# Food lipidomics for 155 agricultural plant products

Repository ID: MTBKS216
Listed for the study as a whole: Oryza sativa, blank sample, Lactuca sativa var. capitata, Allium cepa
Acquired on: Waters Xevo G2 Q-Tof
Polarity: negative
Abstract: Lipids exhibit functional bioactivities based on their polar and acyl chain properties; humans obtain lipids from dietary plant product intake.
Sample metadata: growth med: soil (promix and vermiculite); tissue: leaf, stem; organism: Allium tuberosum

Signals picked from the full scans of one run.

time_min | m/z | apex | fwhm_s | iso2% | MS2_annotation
4.66 | 801.576 | 2.1e3 | 7 | - |
4.66 | 581.528 | 3.5e3 | 4 | - |
4.66 | 367.358 | 3.3e3 | 4 | - |
4.70 | 765.621 | 9.6e2 | 6 | - |
4.71 | 1065.496 | 1.7e3 | 5 | 72 |
4.72 | 951.515 | 3.0e4 | 4 | 42 |
4.72 | 774.603 | 3.4e3 | 6 | - |
4.72 | 1066.488 | 1.6e3 | 6 | 23 |
4.72 | 955.520 | 1.5e3 | 6 | - |
4.72 | 969.506 | 1.3e3 | 6 | 25 |
4.72 | 965.531 | 1.2e3 | 2 | - |
4.72 | 990.535 | 1.2e3 | 5 | - |
4.75 | 941.484 | 9.3e2 | 6 | 76 |
4.76 | 158.977 | 8.7e2 | 13 | - |
4.79 | 768.552 | 1.8e3 | 3 | - |
4.79 | 575.470 | 9.8e2 | 3 | - |
4.80 | 850.621 | 5.9e3 | 4 | 50 |
4.80 | 814.642 | 5.3e3 | 5 | 17 |
4.80 | 877.642 | 3.1e3 | 4 | - |
4.80 | 974.628 | 2.0e3 | 5 | 32 |
4.80 | 844.587 | 9.4e2 | 7 | - |
4.80 | 741.544 | 8.5e2 | 6 | - |
4.81 | 860.648 | 9.3e3 | 5 | 20 | C47H90NO12-
4.81 | 827.586 | 4.5e3 | 5 | 18 |
4.81 | 912.610 | 1.9e3 | 5 | - |
4.81 | 975.622 | 1.2e3 | 6 | - |
4.82 | 802.559 | 1.8e3 | 10 | - |
4.82 | 826.572 | 1.0e3 | 4 | - |
4.82 | 819.555 | 8.4e2 | 2 | - |
4.82 | 913.600 | 1.1e3 | 5 | - |
4.82 | 900.663 | 1.1e3 | 3 | - |
4.83 | 817.561 | 1.1e3 | 6 | - |
4.84 | 818.563 | 1.0e3 | 2 | - |
4.85 | 513.433 | 2.0e3 | 5 | 11 |
4.85 | 804.572 | 8.3e2 | 4 | - |
4.86 | 856.608 | 2.2e3 | 9 | - |
4.86 | 831.605 | 1.1e3 | 3 | - |
4.86 | 826.556 | 9.4e2 | 3 | - |
4.86 | 546.453 | 1.1e3 | 3 | - |
4.87 | 803.567 | 1.0e3 | 3 | - |
